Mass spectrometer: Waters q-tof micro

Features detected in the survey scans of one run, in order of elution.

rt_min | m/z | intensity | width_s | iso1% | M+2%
4.13 | 814.568 | 4.1e3 | 4 | - | -
4.13 | 714.547 | 4.0e3 | 2 | - | -
4.13 | 858.520 | 2.2e3 | 3 | - | -
4.13 | 781.551 | 2.0e3 | 2 | - | -
4.13 | 812.607 | 1.4e3 | 2 | - | -
4.14 | 551.504 | 7.7e3 | 3 | 35 | 9
4.14 | 735.516 | 6.6e3 | 2 | - | -
4.14 | 859.526 | 4.4e3 | 2 | 62 | -
4.14 | 795.580 | 4.2e3 | 2 | - | -
4.14 | 882.596 | 3.1e3 | 3 | - | -
4.14 | 723.502 | 2.5e3 | 3 | - | -
4.14 | 769.598 | 1.6e3 | 2 | - | -
4.14 | 676.509 | 1.3e3 | 2 | - | -
4.14 | 586.437 | 5.8e3 | 2 | 45 | -
4.14 | 857.581 | 2.6e3 | 3 | - | -
4.14 | 774.536 | 2.5e3 | 4 | - | -
4.14 | 840.569 | 2.3e3 | 4 | - | -
4.14 | 778.599 | 2.0e3 | 2 | 61 | -
4.14 | 679.548 | 1.6e3 | 3 | - | -
4.14 | 749.558 | 1.6e3 | 1 | - | -
4.15 | 715.508 | 3.3e3 | 2 | - | -
4.15 | 885.545 | 3.1e3 | 4 | 63 | -
4.15 | 815.566 | 2.0e3 | 3 | - | -
4.15 | 616.535 | 1.9e3 | 4 | - | -
4.15 | 677.535 | 2.2e3 | 2 | - | -
4.16 | 880.589 | 1.0e4 | 8 | 58 | -
4.16 | 752.553 | 8.0e3 | 2 | 41 | -
4.16 | 812.531 | 6.4e3 | 3 | 49 | 18
4.16 | 744.480 | 2.4e3 | 3 | - | -
4.17 | 623.503 | 6.1e3 | 3 | 48 | -
4.17 | 649.519 | 5.9e3 | 3 | 41 | -
4.17 | 786.514 | 5.5e3 | 3 | - | -
4.17 | 776.579 | 1.8e3 | 3 | - | -
4.17 | 798.586 | 1.5e3 | 5 | - | -
4.17 | 842.574 | 2.3e3 | 3 | - | -
4.17 | 703.503 | 1.9e3 | 2 | - | -
4.17 | 930.608 | 9.0e3 | 3 | 60 | -
4.17 | 805.545 | 1.9e3 | 1 | - | -
4.17 | 645.546 | 1.9e3 | 2 | 42 | -
4.17 | 690.549 | 1.8e3 | 2 | - | -
4.17 | 925.516 | 1.7e3 | 3 | - | -
4.18 | 786.587 | 1.8e3 | 3 | - | -
4.18 | 269.227 | 1.3e3 | 2 | - | -
4.18 | 818.604 | 1.3e3 | 1 | - | -
4.18 | 816.555 | 8.0e3 | 4 | 61 | -
4.18 | 341.305 | 4.8e3 | 2 | 29 | -
4.18 | 583.324 | 2.9e3 | 2 | - | -
4.18 | 707.468 | 1.8e3 | 2 | - | -
4.18 | 746.574 | 1.8e3 | 1 | - | -
4.19 | 768.597 | 1.4e3 | 1 | - | -
4.19 | 707.170 | 5.0e3 | 2 | - | -
4.19 | 707.031 | 4.0e3 | 2 | - | -
4.19 | 702.538 | 2.5e3 | 4 | - | -
4.19 | 793.557 | 5.2e3 | 2 | - | -
4.19 | 707.320 | 1.9e3 | 2 | - | -
4.19 | 742.527 | 1.4e3 | 3 | - | -
4.19 | 703.334 | 1.4e3 | 1 | - | -
4.20 | 705.506 | 1.7e3 | 2 | - | -
4.20 | 741.551 | 1.6e3 | 1 | - | -
4.20 | 702.504 | 1.6e3 | 1 | - | -
4.20 | 844.610 | 1.5e3 | 3 | - | -
4.20 | 862.627 | 7.9e3 | 2 | 45 | -
4.20 | 705.350 | 3.8e3 | 2 | - | -
4.20 | 702.558 | 1.6e3 | 1 | - | -
4.20 | 371.265 | 1.5e3 | 3 | - | -
4.20 | 704.836 | 3.6e3 | 2 | - | -
4.20 | 685.563 | 3.3e3 | 2 | 55 | -
4.20 | 704.355 | 2.9e3 | 2 | - | -
4.20 | 688.491 | 1.5e3 | 4 | - | -
4.20 | 743.568 | 1.4e3 | 2 | - | -
4.20 | 703.236 | 1.3e3 | 3 | - | -
4.21 | 812.516 | 1.5e3 | 3 | - | -
4.21 | 704.635 | 5.4e3 | 2 | - | -
4.21 | 641.549 | 2.3e3 | 8 | - | -
4.21 | 704.714 | 2.0e3 | 2 | - | -
4.21 | 847.611 | 1.4e3 | 3 | - | -
4.22 | 492.478 | 4.4e3 | 2 | 34 | -
4.22 | 264.270 | 1.4e3 | 3 | - | -
4.22 | 690.542 | 2.7e3 | 2 | - | -
4.22 | 885.626 | 1.6e3 | 3 | - | -
4.22 | 798.597 | 1.6e3 | 3 | - | -
4.22 | 805.555 | 3.6e3 | 3 | - | -
4.22 | 846.606 | 2.9e3 | 3 | - | -
4.22 | 714.507 | 2.2e3 | 4 | - | -
4.23 | 733.619 | 4.4e3 | 3 | - | -
4.23 | 727.552 | 1.6e3 | 1 | - | -
4.23 | 742.603 | 1.3e3 | 1 | - | -
4.23 | 732.296 | 1.8e3 | 2 | - | -
4.24 | 881.580 | 1.4e3 | 1 | - | -
4.24 | 806.573 | 1.3e3 | 2 | - | -
4.24 | 733.846 | 6.8e3 | 2 | - | -
4.24 | 734.211 | 5.6e3 | 1 | - | -
4.24 | 734.154 | 2.1e3 | 2 | 83 | -
4.24 | 771.590 | 2.0e3 | 2 | - | -
4.24 | 734.710 | 1.7e3 | 3 | - | -
4.24 | 733.282 | 1.5e3 | 3 | - | -
4.24 | 733.353 | 4.2e3 | 2 | - | -
4.24 | 778.537 | 1.4e3 | 3 | - | -
4.25 | 717.567 | 3.4e3 | 3 | - | -
4.25 | 732.345 | 2.3e3 | 2 | - | -
